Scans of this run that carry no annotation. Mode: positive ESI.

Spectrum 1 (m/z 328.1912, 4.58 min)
168.083=78 180.100=98 182.099=93 212.107=94 223.076=280 251.071=204 265.087=80 266.153=135 284.164=255 328.191=999

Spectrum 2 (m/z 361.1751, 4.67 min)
126.093=190 160.113=363 168.101=158 180.102=455 194.121=276 204.064=355 206.118=241 220.135=999 221.135=233 361.175=339

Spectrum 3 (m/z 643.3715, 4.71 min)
138.092=130 166.087=387 168.101=90 180.103=781 181.106=150 182.081=79 245.166=198 305.187=999 306.191=243 361.171=54

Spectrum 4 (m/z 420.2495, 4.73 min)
168.102=114 180.103=999 181.104=138 194.110=124 220.135=116 249.158=184 277.154=139 293.148=118 295.167=140 420.249=184

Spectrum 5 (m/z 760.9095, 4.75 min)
166.088=175 173.092=387 180.104=550 201.125=844 202.129=180 219.136=999 229.121=392 272.161=209 305.189=193 498.223=223

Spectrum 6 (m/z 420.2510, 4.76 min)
120.083=159 168.103=183 180.104=999 181.107=166 194.112=166 249.161=188 292.230=168 293.150=167 295.167=271 420.252=169

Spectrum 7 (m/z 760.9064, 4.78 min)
173.095=309 180.104=917 200.139=360 201.125=999 219.135=561 229.120=488 303.175=216 305.188=282 344.152=219 412.195=236

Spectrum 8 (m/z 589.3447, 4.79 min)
133.088=334 134.094=199 166.089=206 180.103=999 195.117=217 198.116=198 201.126=197 229.153=217 305.188=200 341.148=288

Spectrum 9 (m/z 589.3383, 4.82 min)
126.091=205 133.086=166 166.086=240 168.101=182 180.100=999 181.104=153 289.147=181 298.129=191 345.176=251 464.214=153

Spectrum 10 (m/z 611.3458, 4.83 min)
180.101=271 343.165=345 344.172=403 345.180=977 470.265=999 471.268=270 486.260=896 487.262=211 609.328=206 611.343=965

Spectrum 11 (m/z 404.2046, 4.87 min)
180.101=622 203.070=259 218.117=302 220.102=397 262.104=260 277.116=347 279.134=360 344.180=805 345.181=234 404.205=999

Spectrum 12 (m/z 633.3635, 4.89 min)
133.085=522 180.101=975 201.121=263 229.154=221 287.144=235 315.137=302 343.163=999 344.168=372 415.148=233 510.215=361

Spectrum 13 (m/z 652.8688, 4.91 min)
133.085=536 180.101=999 215.139=527 303.133=315 303.167=488 305.183=491 327.133=331 328.186=366 482.226=521 651.245=309

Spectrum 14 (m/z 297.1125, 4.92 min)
145.098=259 146.091=222 147.065=234 179.995=250 195.089=208 208.117=335 221.108=204 235.124=369 238.001=515 295.144=999

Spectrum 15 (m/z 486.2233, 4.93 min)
138.092=494 168.065=525 180.101=648 182.081=385 289.118=278 328.165=973 329.165=305 345.145=999 349.140=653 361.184=348

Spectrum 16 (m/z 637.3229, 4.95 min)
180.102=74 343.165=385 344.173=999 345.175=189 469.257=185 470.260=63 510.222=162 511.226=76 512.240=134 637.323=402

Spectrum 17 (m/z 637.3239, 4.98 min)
180.102=130 343.129=89 343.166=441 344.174=999 345.177=226 469.257=245 510.225=235 511.225=92 512.237=142 637.324=314

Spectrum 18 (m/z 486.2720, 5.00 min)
168.067=86 180.103=72 196.108=89 343.178=92 345.146=128 349.139=67 359.197=90 361.189=999 362.191=197 486.273=311

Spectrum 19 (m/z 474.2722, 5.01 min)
126.093=97 136.087=169 168.102=112 180.103=245 182.093=999 182.128=88 345.182=130 346.186=192 471.268=91 474.273=138

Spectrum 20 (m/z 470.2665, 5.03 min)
110.072=70 156.078=87 166.087=138 178.086=42 180.102=93 285.161=79 344.173=150 345.182=999 346.185=180 470.267=348

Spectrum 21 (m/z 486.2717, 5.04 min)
178.098=259 180.103=395 196.109=999 345.145=267 349.140=173 359.197=460 360.199=170 361.188=881 362.193=188 486.273=308

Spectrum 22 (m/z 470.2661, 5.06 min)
110.071=61 156.078=121 166.087=130 167.089=47 180.102=204 285.159=105 344.173=216 345.182=999 346.185=203 470.267=355

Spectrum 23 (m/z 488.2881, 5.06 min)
110.072=43 178.098=247 180.103=61 184.109=67 196.109=999 197.112=106 361.188=60 474.359=57 488.288=171

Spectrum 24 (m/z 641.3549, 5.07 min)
150.092=276 168.103=442 178.087=380 180.102=613 275.177=492 293.189=186 301.154=178 303.171=715 321.181=999 322.184=167

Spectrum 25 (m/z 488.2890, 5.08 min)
110.072=52 178.098=283 180.102=66 184.109=70 196.109=999 197.112=126 488.289=193

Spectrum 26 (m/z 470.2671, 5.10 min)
126.092=44 166.087=92 180.102=51 285.161=54 344.174=59 345.183=999 346.185=178 470.267=465

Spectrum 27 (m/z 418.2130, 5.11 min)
120.079=72 180.103=231 218.080=98 231.112=107 232.114=76 235.122=73 291.134=126 294.137=999 295.142=386 418.217=78

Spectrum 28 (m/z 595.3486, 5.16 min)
168.103=87 180.102=386 303.171=999 304.174=230 344.197=129 345.185=94 469.281=175 470.268=140 593.337=95 595.344=280

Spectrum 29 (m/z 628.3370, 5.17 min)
180.103=999 181.103=142 261.124=260 262.131=132 275.139=219 324.156=388 345.144=173 346.151=124 359.162=280 360.164=123

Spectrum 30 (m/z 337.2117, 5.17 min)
126.092=259 134.097=269 136.077=277 150.091=283 152.108=679 168.101=239 180.100=574 194.117=655 210.113=999 212.128=701

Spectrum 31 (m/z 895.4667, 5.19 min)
136.076=157 168.065=90 180.103=227 187.107=999 188.107=135 209.092=151 244.093=139 298.142=146 316.149=104 357.175=189

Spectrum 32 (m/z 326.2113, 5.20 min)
103.054=167 105.071=999 106.074=92 147.115=142 151.099=81 159.118=89 180.104=84 204.145=106 324.198=134 326.214=517

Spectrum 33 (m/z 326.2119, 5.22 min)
105.071=999 106.072=149 172.113=118 180.102=141 208.130=120 227.155=108 235.098=110 247.091=107 324.195=134 326.211=949

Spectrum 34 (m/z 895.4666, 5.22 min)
137.058=156 180.102=585 187.108=999 216.101=176 244.093=224 291.171=160 293.188=167 301.151=153 305.188=177 624.345=150

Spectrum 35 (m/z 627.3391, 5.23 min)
180.103=999 289.156=233 343.164=272 359.162=518 360.163=226 377.173=615 466.232=243 484.247=276 502.257=725 627.340=235

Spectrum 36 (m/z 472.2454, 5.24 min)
168.067=65 180.103=999 181.106=121 303.170=198 347.160=162 348.166=44

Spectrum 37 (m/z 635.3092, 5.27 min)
343.130=246 344.132=49 510.225=999 511.228=285 512.230=50 635.308=286

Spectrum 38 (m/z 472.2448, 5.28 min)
168.067=63 168.102=66 180.102=999 181.105=117 303.171=161 304.172=41 345.145=124 347.160=147 348.165=50

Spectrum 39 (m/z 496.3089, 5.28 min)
180.103=55 184.074=213 398.342=999 399.345=258 400.347=42

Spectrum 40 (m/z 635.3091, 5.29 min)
343.130=259 344.134=49 510.225=999 511.228=294 512.230=48 635.309=277

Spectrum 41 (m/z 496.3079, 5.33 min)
130.065=44 180.101=269 181.107=43 184.073=368 398.343=999 399.346=313 416.353=569 417.357=188

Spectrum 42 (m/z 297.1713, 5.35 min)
126.092=210 136.076=238 164.071=247 166.087=350 180.102=248 211.124=417 212.131=325 225.138=380 271.145=261 285.160=999

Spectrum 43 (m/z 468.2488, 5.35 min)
105.071=92 126.092=135 156.075=173 180.103=999 292.165=120 303.168=239 343.133=350 345.145=795 346.148=120 347.159=159

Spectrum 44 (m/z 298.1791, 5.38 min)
126.092=312 166.087=792 178.086=309 180.103=301 211.124=379 212.131=308 213.139=329 225.140=363 271.145=389 285.161=999

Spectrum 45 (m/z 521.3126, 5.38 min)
116.072=53 180.102=287 201.101=46 257.129=55 271.145=410 272.153=999 273.157=198 396.229=247 397.235=163 521.312=257

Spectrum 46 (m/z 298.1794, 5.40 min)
126.092=483 152.070=370 166.087=874 180.103=398 211.125=344 212.131=391 213.139=378 225.139=309 272.152=350 285.161=999

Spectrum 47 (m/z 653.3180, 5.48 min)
168.103=40 180.103=999 181.105=163 303.170=45 305.188=65 349.140=134 350.143=52

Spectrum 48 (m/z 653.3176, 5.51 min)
116.071=65 137.058=55 166.084=68 168.103=75 180.102=999 181.105=105 293.190=50 305.188=126 349.139=91 528.217=51

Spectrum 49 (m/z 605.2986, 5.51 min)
180.102=930 255.150=183 257.163=200 301.154=243 303.169=468 313.118=195 315.134=999 316.138=223 345.146=275 605.297=240

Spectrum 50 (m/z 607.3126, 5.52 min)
180.103=999 181.105=98 257.166=146 301.154=264 303.171=344 315.133=325 316.137=114 345.143=128 482.230=146 607.312=114

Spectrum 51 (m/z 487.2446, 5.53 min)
108.081=95 153.056=122 165.054=180 168.102=999 180.101=470 195.065=171 275.174=96 293.186=161 342.132=139 472.339=86

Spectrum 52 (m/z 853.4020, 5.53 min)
180.102=356 315.134=264 323.091=999 324.092=252 422.157=347 439.185=614 587.239=558 595.344=258 617.251=382 618.252=285

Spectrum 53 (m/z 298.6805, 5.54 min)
126.091=793 152.072=689 166.086=999 198.118=395 211.123=414 213.138=708 225.139=398 270.136=346 271.139=341 285.161=845

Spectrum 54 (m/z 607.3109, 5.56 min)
166.087=136 180.102=999 181.106=142 257.165=217 301.155=406 303.170=578 315.134=345 317.151=142 358.175=146 482.226=138

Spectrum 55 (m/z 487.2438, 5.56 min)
108.081=162 150.090=243 153.056=361 165.055=172 168.102=999 180.102=366 195.065=391 275.177=150 293.186=292 472.342=300

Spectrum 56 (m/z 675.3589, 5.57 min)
166.088=195 168.102=199 180.102=999 228.087=227 324.106=193 430.333=445 482.226=167 500.239=189 518.250=485 519.250=202

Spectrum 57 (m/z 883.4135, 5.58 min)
315.134=217 323.092=999 324.096=192 422.158=270 439.187=478 440.191=166 493.200=169 589.254=289 617.250=882 618.253=433

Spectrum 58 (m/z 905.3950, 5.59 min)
116.071=142 180.102=317 293.189=201 303.170=250 345.142=192 417.200=298 430.335=185 470.226=159 492.210=163 905.390=999

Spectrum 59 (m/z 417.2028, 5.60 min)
126.092=77 180.102=101 204.103=65 218.081=89 220.096=83 232.097=379 274.108=74 292.119=999 293.121=166 417.202=83

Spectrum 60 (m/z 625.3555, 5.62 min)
166.087=388 180.103=665 301.155=386 303.172=330 344.174=297 468.249=552 469.254=254 593.332=467 622.028=999 623.032=288

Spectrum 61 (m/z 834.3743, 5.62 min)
126.091=47 180.103=999 181.106=181 292.116=41 303.171=69 305.184=213 417.202=83 492.212=45 530.195=237 531.200=59

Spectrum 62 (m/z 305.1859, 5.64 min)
120.082=116 121.090=94 122.096=133 124.077=100 138.092=218 139.097=108 164.071=105 180.102=999 181.106=159 182.116=186

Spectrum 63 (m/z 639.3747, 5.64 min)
180.102=296 211.144=172 303.167=232 343.164=166 344.172=357 468.249=999 469.255=290 470.260=145 593.334=679 594.337=312

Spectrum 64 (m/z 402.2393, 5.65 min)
126.091=273 166.086=270 168.101=513 180.102=999 195.116=201 258.113=225 259.119=536 259.145=191 386.207=656 388.222=185

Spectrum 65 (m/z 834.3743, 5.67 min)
180.103=999 181.105=130 305.186=102 530.195=156 531.199=55

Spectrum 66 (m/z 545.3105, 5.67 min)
180.103=196 271.144=278 272.151=376 297.160=519 298.167=914 299.172=229 420.227=204 421.235=613 422.243=999 423.248=252

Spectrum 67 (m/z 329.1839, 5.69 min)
148.072=227 149.093=83 185.135=122 188.106=81 190.086=66 204.102=85 224.107=75 238.080=71 263.139=79 329.183=999

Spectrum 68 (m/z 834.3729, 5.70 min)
180.102=999 181.104=78 305.187=118 307.200=48 530.194=155 531.196=60

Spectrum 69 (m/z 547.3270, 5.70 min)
180.102=207 271.144=320 272.151=408 297.159=391 298.167=770 299.170=189 421.235=660 422.242=999 423.246=259 547.327=646

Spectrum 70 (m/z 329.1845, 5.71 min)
94.065=67 106.075=69 108.081=62 126.090=92 180.104=115 206.113=84 229.105=63 289.091=78 309.078=78 329.183=999

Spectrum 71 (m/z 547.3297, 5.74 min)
271.145=101 272.153=328 297.161=321 298.169=999 299.173=211 420.230=122 421.235=87 422.245=610 423.251=227 547.330=494

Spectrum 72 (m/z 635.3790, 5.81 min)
166.087=71 168.102=87 175.040=75 180.103=230 181.106=65 301.158=64 308.070=108 329.186=999 330.188=180 351.088=104

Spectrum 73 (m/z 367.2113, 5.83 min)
120.083=263 132.083=368 137.060=242 140.058=464 162.090=242 164.075=252 173.133=248 180.103=999 263.082=392 367.211=873

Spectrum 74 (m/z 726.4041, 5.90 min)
168.102=295 180.102=797 197.129=599 199.109=385 227.105=999 293.187=368 296.197=669 297.204=312 475.222=435 583.325=396

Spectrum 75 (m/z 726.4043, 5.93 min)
120.081=313 169.134=335 180.102=999 227.104=653 296.196=473 303.169=334 326.173=326 372.230=466 475.226=321 595.343=401

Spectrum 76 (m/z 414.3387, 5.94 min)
112.076=216 147.116=258 149.098=153 168.103=150 180.103=411 271.145=154 290.103=171 412.217=192 412.254=294 414.338=999

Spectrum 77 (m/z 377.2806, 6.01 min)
131.087=599 133.102=685 180.104=893 197.096=594 202.083=645 225.166=588 253.159=710 342.242=999 359.271=522 361.238=504

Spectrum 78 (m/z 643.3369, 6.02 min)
166.090=215 180.103=999 181.105=267 206.083=213 210.115=607 303.172=838 335.196=276 343.195=319 500.239=269 518.249=454

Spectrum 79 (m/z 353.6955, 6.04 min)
126.093=281 162.092=165 166.084=110 180.103=999 307.145=111 323.159=140 325.149=126 337.156=121 351.173=132 352.167=113

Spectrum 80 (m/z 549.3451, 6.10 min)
180.103=83 299.176=468 300.183=999 301.188=230 302.191=47 424.261=141 425.266=185 426.274=77 547.361=78 549.346=306

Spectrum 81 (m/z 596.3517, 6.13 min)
180.101=300 344.172=158 345.181=782 346.185=178 468.241=369 469.248=161 470.265=999 471.267=383 593.331=169 596.351=336

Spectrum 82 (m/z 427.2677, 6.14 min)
107.083=68 137.060=270 150.091=64 168.103=139 180.102=272 285.160=70 308.067=107 351.088=72 425.251=91 427.267=999

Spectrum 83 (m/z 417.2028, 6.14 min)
134.096=84 162.093=76 204.102=87 232.097=338 233.100=77 274.110=100 292.119=999 293.121=207 295.144=143 417.205=110

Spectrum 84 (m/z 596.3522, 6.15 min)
166.086=114 180.103=289 344.173=146 345.180=877 346.184=197 468.241=207 470.265=999 471.269=270 593.328=113 596.351=273

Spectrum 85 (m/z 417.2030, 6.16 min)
126.092=99 204.101=85 218.081=84 232.098=394 274.108=101 292.118=999 293.122=123 294.135=85 295.144=93 417.202=117

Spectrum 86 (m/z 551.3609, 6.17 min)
166.085=139 180.102=286 299.176=287 300.183=562 301.191=848 302.194=231 426.275=999 427.279=413 549.375=537 551.364=630

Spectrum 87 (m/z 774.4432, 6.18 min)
180.102=211 345.181=84 357.182=668 358.185=145 470.264=102 482.265=199 483.268=66 649.360=547 650.363=218 774.445=999

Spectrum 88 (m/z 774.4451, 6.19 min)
180.102=243 335.196=97 345.181=116 357.182=848 358.186=180 470.268=95 482.266=244 649.360=813 650.364=317 774.444=999

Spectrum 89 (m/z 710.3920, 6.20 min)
180.101=377 331.167=93 343.165=826 344.169=248 404.218=124 456.249=205 468.250=187 585.306=999 586.310=371 710.390=200

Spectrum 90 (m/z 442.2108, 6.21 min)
137.061=999 138.063=118 168.100=135 250.146=166 267.172=203 308.069=449 309.072=152 351.085=200 422.157=119 439.188=161

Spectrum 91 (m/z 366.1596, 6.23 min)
117.053=78 126.089=73 182.049=999 183.052=117 184.044=69 188.109=69 194.050=403 216.102=75 250.112=437 251.112=83

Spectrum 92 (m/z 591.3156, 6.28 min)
180.102=643 297.125=264 299.138=203 344.173=231 345.180=659 464.217=641 465.220=180 466.234=573 470.264=999 591.315=215

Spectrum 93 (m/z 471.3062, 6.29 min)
128.069=326 168.102=420 180.103=999 283.202=620 343.128=328 408.191=352 409.195=447 468.215=412 469.219=331 469.331=321

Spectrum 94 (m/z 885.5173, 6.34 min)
180.104=98 343.168=332 344.172=97 468.253=187 469.253=85 591.321=116 593.334=121 760.434=247 883.503=203 885.517=999

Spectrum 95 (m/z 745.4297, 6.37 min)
180.103=132 210.112=131 303.170=96 328.167=910 329.168=180 335.196=134 453.250=999 454.254=212 595.347=92 745.426=154

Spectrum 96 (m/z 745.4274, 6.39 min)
180.101=398 328.165=999 329.167=244 335.196=120 441.148=125 453.249=942 454.251=444 595.347=151 743.399=162 745.428=291

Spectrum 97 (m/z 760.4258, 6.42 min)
180.102=183 293.182=61 303.170=103 324.160=90 343.165=999 344.168=303 468.248=343 469.257=84 617.333=70 760.424=301

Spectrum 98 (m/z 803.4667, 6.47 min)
148.111=236 180.101=999 209.128=321 303.170=707 305.185=205 374.205=234 387.212=263 511.291=617 512.292=241 513.305=301

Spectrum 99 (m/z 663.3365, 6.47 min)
133.087=154 137.059=125 180.103=286 303.169=179 395.157=214 413.169=999 414.173=267 520.240=124 538.253=882 539.257=204

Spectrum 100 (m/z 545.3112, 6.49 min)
168.101=40 180.102=54 253.133=141 303.168=65 404.196=152 405.201=112 419.218=125 420.227=599 421.230=254 545.311=999

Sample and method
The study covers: Homo sapiens, Rattus norvegicus
Acquired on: maXis
Preparation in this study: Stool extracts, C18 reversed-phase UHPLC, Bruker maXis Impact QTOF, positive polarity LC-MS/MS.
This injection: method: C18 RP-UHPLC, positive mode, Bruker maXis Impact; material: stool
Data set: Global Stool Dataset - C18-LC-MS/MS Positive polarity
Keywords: Stool
